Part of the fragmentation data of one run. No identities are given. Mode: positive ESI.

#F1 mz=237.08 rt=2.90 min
Mz=148.052 | int=9
Mz=163.039 | int=5
Mz=166.062 | int=5
Mz=175.039 | int=5
Mz=176.047 | int=60
Mz=177.051 | int=5
Mz=178.062 | int=24
Mz=181.086 | int=8
Mz=191.034 | int=24
Mz=193.049 | int=42
Mz=194.056 | int=7
Mz=204.042 | int=43
Mz=207.029 | int=43
Mz=209.081 | int=9
Mz=221.044 | int=7
Mz=222.052 | int=100
Mz=223.055 | int=8

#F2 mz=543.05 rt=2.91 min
Mz=114.091 | int=12
Mz=271.024 | int=6
Mz=299.018 | int=59
Mz=300.022 | int=6
Mz=316.021 | int=35
Mz=330.037 | int=4
Mz=331.045 | int=100
Mz=332.048 | int=12
Mz=405.959 | int=5

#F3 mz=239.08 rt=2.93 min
Mz=149.055 | int=8
Mz=164.042 | int=5
Mz=167.066 | int=5
Mz=176.047 | int=16
Mz=177.050 | int=55
Mz=178.052 | int=6
Mz=179.066 | int=24
Mz=182.090 | int=8
Mz=191.034 | int=10
Mz=192.037 | int=34
Mz=193.049 | int=7
Mz=194.053 | int=39
Mz=195.057 | int=8
Mz=199.017 | int=6
Mz=204.039 | int=8
Mz=205.045 | int=42
Mz=206.047 | int=9
Mz=207.029 | int=8
Mz=208.034 | int=40
Mz=209.036 | int=8
Mz=210.084 | int=9
Mz=222.051 | int=14
Mz=223.056 | int=100
Mz=224.057 | int=24
Mz=239.081 | int=91

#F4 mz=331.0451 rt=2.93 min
Mz=271.024 | int=14
Mz=299.019 | int=100
Mz=300.023 | int=8
Mz=315.014 | int=10
Mz=316.021 | int=51
Mz=331.045 | int=57

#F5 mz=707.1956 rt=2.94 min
Mz=105.034 | int=21
Mz=123.044 | int=12
Mz=319.079 | int=100
Mz=320.081 | int=6

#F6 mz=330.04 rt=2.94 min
Mz=271.024 | int=14
Mz=299.019 | int=100
Mz=315.013 | int=35
Mz=315.086 | int=10
Mz=316.021 | int=52
Mz=330.037 | int=26

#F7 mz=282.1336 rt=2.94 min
Mz=63.957 | int=100
Mz=75.895 | int=5
Mz=193.196 | int=7
Mz=200.201 | int=10
Mz=208.883 | int=7
Mz=231.899 | int=12

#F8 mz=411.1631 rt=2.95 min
Mz=114.091 | int=33
Mz=173.096 | int=12
Mz=249.110 | int=100
Mz=405.963 | int=8

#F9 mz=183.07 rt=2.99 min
Mz=95.050 | int=4
Mz=109.065 | int=5
Mz=113.964 | int=15
Mz=119.049 | int=4
Mz=123.044 | int=5
Mz=132.959 | int=5
Mz=137.060 | int=42
Mz=141.054 | int=7
Mz=155.974 | int=9
Mz=165.054 | int=100
Mz=166.058 | int=4
Mz=177.956 | int=5

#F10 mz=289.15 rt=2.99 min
Mz=94.065 | int=9
Mz=195.091 | int=100
Mz=196.095 | int=22
Mz=289.152 | int=20

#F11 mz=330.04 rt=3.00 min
Mz=271.023 | int=15
Mz=299.018 | int=100
Mz=315.012 | int=32
Mz=316.021 | int=49
Mz=330.036 | int=22

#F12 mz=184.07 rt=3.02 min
Mz=109.065 | int=6
Mz=137.059 | int=38
Mz=138.063 | int=5
Mz=141.054 | int=47
Mz=142.058 | int=8
Mz=165.054 | int=100
Mz=166.058 | int=22
Mz=184.068 | int=42

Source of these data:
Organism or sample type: Euphorbiaceae
Mass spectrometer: Q-Exactive Plus
Preparation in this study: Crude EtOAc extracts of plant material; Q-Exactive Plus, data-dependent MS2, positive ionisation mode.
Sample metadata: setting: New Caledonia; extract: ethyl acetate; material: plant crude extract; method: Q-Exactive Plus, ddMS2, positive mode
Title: New Caledonian Euphorbiaceae part1
Repository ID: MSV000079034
